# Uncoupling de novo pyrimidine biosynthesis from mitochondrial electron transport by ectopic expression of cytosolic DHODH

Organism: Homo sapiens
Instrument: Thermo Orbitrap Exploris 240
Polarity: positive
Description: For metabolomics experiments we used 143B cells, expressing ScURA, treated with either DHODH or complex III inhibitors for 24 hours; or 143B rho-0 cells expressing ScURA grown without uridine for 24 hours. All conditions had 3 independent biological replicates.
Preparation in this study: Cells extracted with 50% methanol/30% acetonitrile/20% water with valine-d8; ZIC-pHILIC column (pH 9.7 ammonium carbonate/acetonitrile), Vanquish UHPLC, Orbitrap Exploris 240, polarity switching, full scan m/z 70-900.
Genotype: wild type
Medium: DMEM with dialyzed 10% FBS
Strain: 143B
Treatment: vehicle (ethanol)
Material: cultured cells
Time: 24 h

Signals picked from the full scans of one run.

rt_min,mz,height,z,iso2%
5.97,118.070,8.0e4,-,-
5.97,451.049,7.8e4,-,-
5.97,428.239,7.2e4,-,-
5.98,132.102,1.2e6,1,-
5.98,166.086,5.1e5,-,-
5.98,354.202,4.9e5,-,-
5.98,116.088,2.9e5,-,-
5.98,130.159,2.9e5,-,-
5.98,150.058,2.6e5,-,-
5.98,146.165,1.7e5,-,-
5.98,196.080,1.6e5,-,-
5.98,423.183,1.4e5,-,-
5.98,226.926,1.2e5,-,-
5.98,101.071,7.7e4,-,-
5.98,306.081,7.2e4,-,-
6.00,166.072,7.2e5,-,-
6.00,116.074,6.6e5,-,-
6.00,365.106,1.2e5,-,-
6.00,314.217,7.3e4,-,-
6.01,268.104,2.9e5,-,-
6.01,116.053,1.8e5,-,-
6.01,297.080,8.4e4,-,-
6.01,283.132,7.5e4,-,-
6.01,680.480,6.9e4,-,-
6.03,165.055,6.5e5,-,-
6.03,116.076,2.1e5,-,-
6.03,337.983,1.2e5,-,-
6.03,335.985,1.0e5,-,-
6.03,355.024,7.9e4,-,-
6.03,357.980,7.8e4,-,-
6.03,294.033,7.4e4,-,-
6.03,407.099,7.0e4,-,-
6.04,116.068,7.5e5,-,-
6.04,195.123,7.0e5,-,-
6.04,194.048,4.5e5,-,-
6.04,188.035,1.5e5,-,-
6.04,124.897,1.1e5,-,-
6.04,421.112,9.2e4,-,-
6.04,82.945,8.5e4,-,-
6.06,117.077,2.3e5,-,-
6.06,292.036,2.2e5,-,-
6.06,284.099,1.6e5,-,-
6.06,328.031,1.3e5,-,-
6.08,80.948,1.6e5,-,-
6.08,126.895,1.2e5,-,-
6.08,116.089,8.7e4,-,-
6.08,249.108,7.4e4,-,-
6.09,212.088,1.8e5,-,-
6.09,354.036,1.4e5,-,-
6.09,212.086,1.0e5,-,-
6.11,189.123,2.4e5,-,-
6.11,220.935,1.2e5,-,-
6.11,142.948,8.3e4,-,-
6.12,194.048,5.1e5,1,-
6.12,147.076,1.1e5,-,-
6.12,176.038,7.0e4,-,-
6.14,212.089,2.7e5,-,-
6.14,182.075,2.7e5,-,-
6.14,240.143,1.6e5,-,-
6.14,222.097,8.1e4,-,-
6.14,204.098,7.3e4,-,-
6.15,220.118,8.4e4,-,-
6.15,193.134,7.7e4,-,-
6.15,437.133,7.2e4,-,-
6.17,212.100,2.2e5,-,-
6.17,198.953,1.9e5,-,-
6.18,308.091,2.2e5,-,-
6.18,385.219,1.1e5,-,-
6.20,227.048,1.1e5,-,-
6.21,166.053,8.5e5,-,-
6.21,119.049,5.5e5,-,-
6.23,182.076,6.4e5,-,-
6.23,215.094,1.5e5,-,-
6.23,182.069,8.8e4,-,-
6.23,716.026,8.6e4,-,-
6.23,214.102,8.0e4,-,-
6.25,147.044,1.2e6,-,-
6.25,182.075,3.1e5,-,-
6.25,182.074,1.4e5,-,-
6.25,576.133,1.2e5,-,-
6.26,162.112,5.6e5,1,-
6.26,204.087,2.6e5,-,-
6.26,213.095,2.5e5,-,-
6.26,199.108,1.1e5,-,-
6.26,165.050,9.3e4,-,-
6.28,182.077,5.3e5,-,-
6.28,79.008,2.0e5,-,-
6.28,218.114,8.9e4,-,-
6.28,372.223,8.7e4,-,-
6.28,242.019,7.8e4,-,-
6.29,182.087,4.5e5,-,-
6.29,180.087,3.3e5,-,-
6.29,148.043,2.5e5,-,-
6.29,203.053,2.3e5,-,-
6.29,363.155,1.0e5,-,-
6.29,597.112,1.0e5,-,-
6.29,120.052,9.6e4,-,-
6.29,255.195,9.5e4,-,-
6.29,107.049,9.2e4,-,-
6.31,575.130,4.3e5,-,-
6.31,198.097,9.9e4,-,-
6.31,149.081,7.0e4,-,-
6.32,226.045,8.3e5,-,-
6.32,122.081,5.7e5,-,-
6.32,204.063,4.3e5,-,-
6.32,275.135,2.4e5,-,-
6.32,182.090,1.9e5,-,-
6.32,91.054,1.2e5,-,-
6.32,186.076,1.2e5,-,-
6.32,244.129,8.8e4,-,-
6.32,182.047,8.0e4,-,-
6.32,345.003,7.9e4,-,-
6.34,79.230,3.3e5,-,-
6.34,306.049,2.8e5,-,-
6.34,79.452,2.4e5,-,-
6.34,223.108,1.7e5,-,-
6.34,148.047,1.4e5,-,-
6.34,85.028,1.3e5,-,-
6.34,145.049,1.2e5,-,-
6.34,284.004,1.0e5,-,-
6.34,343.234,7.0e4,-,-
6.36,183.078,2.6e5,-,-
6.36,203.103,1.3e5,-,-
6.36,127.039,1.1e5,-,-
6.36,206.081,1.0e5,-,-
6.36,99.055,8.2e4,-,-
6.36,269.247,7.6e4,-,-
6.37,429.101,1.6e5,-,-
6.37,165.059,9.8e4,-,-
6.37,115.123,7.4e4,-,-
6.39,119.049,6.6e5,-,-
6.39,194.117,3.5e5,-,-
6.39,146.118,2.4e5,-,-
6.39,713.083,1.2e5,-,-
6.39,239.201,9.1e4,-,-
6.39,487.060,8.2e4,-,-
6.39,121.065,7.9e4,-,-
6.40,79.452,3.1e5,-,-
6.40,165.057,2.4e5,-,-
6.40,261.144,1.2e5,-,-
6.40,252.144,1.0e5,-,-
6.40,224.113,7.5e4,-,-
6.40,243.134,7.3e4,-,-
6.40,167.061,7.2e4,-,-
6.40,193.143,6.9e4,-,-
6.42,171.149,5.6e5,-,-
6.42,247.058,4.7e5,-,-
6.42,79.008,3.5e5,-,-
6.42,378.133,2.2e5,-,-
6.42,78.786,1.5e5,-,-
6.42,220.133,9.5e4,-,-
6.42,167.059,9.4e4,-,-
6.43,123.044,1.2e6,-,-
6.43,248.124,1.7e5,-,-
6.43,298.186,1.2e5,-,-
6.43,212.105,1.1e5,-,-
6.43,158.081,9.5e4,-,-
6.43,342.212,7.2e4,-,-
6.45,274.187,1.4e5,-,-
6.45,95.049,1.2e5,-,-
6.45,718.023,8.5e4,-,-
6.46,148.097,1.3e5,-,-
6.46,247.129,1.3e5,-,-
6.46,240.152,7.5e4,-,-
6.48,786.165,8.2e4,-,-
6.50,79.674,2.2e5,-,-
6.50,240.144,1.2e5,-,-
6.53,713.051,1.8e5,-,-
6.57,220.118,2.9e5,-,-
6.57,78.786,2.4e5,-,-
6.57,212.102,2.0e5,-,-
6.57,711.055,2.0e5,-,-
6.57,212.090,1.4e5,-,-
6.57,60.081,1.1e5,-,-
6.57,237.196,1.0e5,-,-
6.57,343.006,1.0e5,-,-
6.57,713.105,9.3e4,-,-
6.60,403.230,9.2e4,-,-
6.62,287.076,8.6e4,-,-
6.62,573.146,8.6e4,-,-
6.64,78.786,2.6e5,-,-
6.67,220.118,2.7e5,-,-
6.68,198.089,1.4e5,-,-
6.70,380.301,1.1e5,-,-
6.71,195.123,9.0e5,-,-
6.71,146.081,8.5e4,-,-
6.74,224.059,1.1e5,-,-
6.74,654.072,9.1e4,-,-
6.79,79.230,8.1e5,-,-
6.79,88.112,1.3e5,-,-
6.81,220.118,2.6e5,-,-
6.81,158.154,1.4e5,-,-
6.81,579.561,6.9e4,-,-
6.82,874.573,7.9e4,-,-
6.84,178.123,1.9e5,-,-
6.84,112.051,1.2e5,-,-
6.84,249.108,9.2e4,-,-
6.85,306.049,9.9e5,1,-
6.87,713.035,1.4e5,-,-
6.87,384.150,1.1e5,-,-
6.88,171.113,1.0e6,-,-
6.88,275.135,2.9e5,-,-
6.88,235.092,8.0e4,-,-
6.90,180.038,1.4e5,-,-
6.90,500.055,1.1e5,-,-
6.92,335.279,1.2e5,-,-
6.93,717.078,1.1e5,-,-
6.95,344.091,7.9e4,-,-
6.95,524.560,7.2e4,-,-
6.96,711.110,1.2e5,-,-
6.96,279.119,8.5e4,-,-
6.96,302.233,7.6e4,-,-
6.96,315.543,7.6e4,-,-
6.98,555.056,1.2e6,-,-
6.98,418.554,9.8e5,-,-
6.98,718.058,6.3e5,-,-
6.98,604.065,5.5e5,-,-
6.98,312.547,5.0e5,-,-
6.98,232.044,4.1e5,-,-
6.98,472.555,3.4e5,-,-
6.98,220.118,1.8e5,-,-
6.98,385.129,1.4e5,-,-
6.98,212.088,1.0e5,-,-
6.98,711.569,9.3e4,-,-
6.98,270.191,8.8e4,-,-
6.98,448.550,8.7e4,-,-
6.98,168.069,6.9e4,-,-
6.99,258.101,9.9e5,-,-
6.99,79.230,9.5e5,-,-
6.99,79.674,4.0e5,-,-
6.99,549.065,2.8e5,-,-
6.99,525.559,9.6e4,-,-
6.99,362.555,8.2e4,-,-
6.99,78.564,8.1e4,-,-
6.99,469.560,7.0e4,-,-
7.01,684.203,1.2e5,-,-
7.01,226.927,1.2e5,-,-
7.01,715.032,1.0e5,-,-
7.03,606.561,1.3e5,-,-
7.03,605.562,1.2e5,-,-
7.03,526.558,1.0e5,-,-
7.03,502.052,8.2e4,-,-
7.03,178.267,7.7e4,-,-
7.04,874.074,4.8e5,1,-
7.04,416.557,3.8e5,-,-
7.04,78.786,3.8e5,-,-
7.04,664.058,2.1e5,-,-
7.04,713.108,1.4e5,-,-
7.04,105.090,1.2e5,-,-
7.04,725.049,9.6e4,-,-
7.04,289.237,9.4e4,-,-
7.04,322.107,8.5e4,-,-
7.04,193.082,8.3e4,-,-
7.04,423.546,6.8e4,-,-
7.06,393.051,1.1e6,-,-
7.06,450.048,6.0e5,1,31
7.06,711.038,1.3e5,-,-
7.06,712.567,1.2e5,-,-
7.06,556.553,8.2e4,-,-
7.06,61.562,7.8e4,-,-
7.06,211.133,7.4e4,-,-
7.06,174.128,7.0e4,-,-
7.07,658.067,5.4e5,-,-
7.07,872.077,3.9e5,-,-
7.07,79.674,3.9e5,-,-
7.07,449.049,3.5e5,-,-
7.07,473.554,2.6e5,-,-
7.07,552.559,2.2e5,-,-
7.07,446.552,1.3e5,-,-
7.07,715.023,1.2e5,-,-
7.07,555.554,1.2e5,-,-
7.07,548.067,1.2e5,-,-
7.07,390.055,1.1e5,-,-
7.07,201.112,1.1e5,-,-
7.07,415.558,1.1e5,-,-
7.07,61.451,1.0e5,-,-
7.07,71.037,9.9e4,-,-
7.07,817.076,9.1e4,-,-
7.07,527.556,9.0e4,-,-
7.07,78.564,8.6e4,-,-
7.07,239.164,7.6e4,-,-
7.09,501.054,6.7e5,-,-
7.09,497.060,6.5e5,1,-
7.09,554.556,1.8e5,-,-
7.09,810.134,1.4e5,-,-
7.09,879.066,1.0e5,-,-
7.09,155.070,7.6e4,-,-
7.09,79.341,7.0e4,-,-
7.10,286.044,1.5e5,-,-
7.10,713.026,1.4e5,-,-
7.10,253.216,1.4e5,-,-
7.10,368.546,9.9e4,-,-
7.10,133.061,8.1e4,-,-
7.10,73.028,8.0e4,-,-
7.12,289.041,1.0e6,-,-
7.12,391.053,9.6e5,-,-
7.12,274.092,7.9e5,1,-
7.12,556.054,7.1e5,-,-
7.12,442.060,6.7e5,-,-
7.12,365.550,4.0e5,-,-
7.12,662.061,3.9e5,-,-
7.12,183.035,3.2e5,-,-
7.12,392.052,3.0e5,-,-
7.12,610.056,2.5e5,-,-
7.12,471.557,2.3e5,-,-
7.12,470.558,2.0e5,-,-
7.12,475.551,1.5e5,-,-
7.12,505.048,1.5e5,-,-
7.12,715.105,1.4e5,-,-
7.12,710.571,8.4e4,-,-
7.12,61.229,8.3e4,-,-
7.12,288.253,7.9e4,-,-
7.12,873.574,7.9e4,-,-
7.12,171.102,7.5e4,-,-
7.13,420.551,8.2e5,-,-
7.13,292.103,7.2e5,1,-
7.13,311.549,4.3e5,-,-
7.13,363.553,1.9e5,-,-
7.13,611.055,1.7e5,-,-
7.13,79.896,1.7e5,-,-
7.13,714.565,1.3e5,-,-
7.13,604.564,8.9e4,-,-
7.13,178.268,8.5e4,-,-
7.13,195.138,8.1e4,-,-
7.15,344.041,7.7e5,-,-
7.15,337.051,4.6e5,-,-
7.15,873.075,4.3e5,-,-
7.15,443.058,4.3e5,-,-
7.15,603.066,4.0e5,-,-
7.15,503.051,3.8e5,-,-
7.15,313.546,3.6e5,-,-
7.15,367.547,2.3e5,-,-
7.15,397.045,1.8e5,-,-
7.15,88.064,1.4e5,-,-
7.15,550.562,1.4e5,-,-
7.15,141.067,1.0e5,-,-
7.15,869.081,8.4e4,-,-
7.15,114.091,8.2e4,-,-
7.15,83.060,7.9e4,-,-
7.15,264.253,7.2e4,-,-
7.17,447.052,1.1e6,-,-
7.17,607.060,1.1e6,1,55
7.17,79.230,1.0e6,-,-
7.17,605.063,1.0e6,-,-
7.17,419.552,9.7e5,-,-
7.17,79.008,8.7e5,-,-
7.17,499.057,8.7e5,-,-
7.17,339.048,8.4e5,-,-
7.17,79.452,7.9e5,-,-
7.17,417.555,7.1e5,-,-
7.17,421.549,4.6e5,1,-
7.17,78.786,4.2e5,-,-
7.17,230.047,3.8e5,-,-
7.17,876.071,3.2e5,-,-
7.17,495.063,3.0e5,-,-
7.17,553.558,3.0e5,-,-
7.17,557.053,2.9e5,-,-
7.17,310.550,2.8e5,-,-
7.17,314.544,1.9e5,-,-
7.17,558.051,1.7e5,-,-
7.17,607.559,1.5e5,-,-
7.17,444.555,1.2e5,-,-
7.17,312.165,1.2e5,-,-
7.17,258.085,1.1e5,-,-
7.17,578.561,9.1e4,-,-
7.17,874.573,8.7e4,-,-
7.17,143.064,8.4e4,-,-
7.18,606.062,9.2e5,-,-
7.18,341.045,5.4e5,-,-
7.18,660.064,5.0e5,-,-
7.18,871.078,2.9e5,-,-
7.18,656.070,2.7e5,-,-
7.18,720.055,2.6e5,-,-
7.18,394.049,1.9e5,-,-
7.18,713.566,1.6e5,-,-
7.18,715.564,1.1e5,-,-
7.18,61.340,1.1e5,-,-
7.18,215.128,1.0e5,-,-
7.18,720.020,9.9e4,-,-
7.18,196.067,9.4e4,-,-
7.18,313.237,8.1e4,-,-
7.20,550.063,9.1e5,-,-
7.20,395.048,4.8e5,-,-
7.20,389.056,4.3e5,-,-
7.20,723.053,3.9e5,-,-
7.20,364.552,3.7e5,-,-
7.20,234.041,2.1e5,-,-
7.20,291.038,1.9e5,-,-
7.20,178.040,1.6e5,-,-
7.20,708.073,1.5e5,-,-
7.20,823.067,1.2e5,-,-
7.20,167.107,9.8e4,-,-
7.20,419.052,9.4e4,-,-
7.20,197.117,8.7e4,-,-
7.20,133.086,7.5e4,-,-
7.21,366.549,3.0e5,-,-
7.21,346.038,1.9e5,-,-
7.21,168.123,1.7e5,-,-
7.21,251.200,9.4e4,-,-
7.23,271.227,6.5e5,-,-
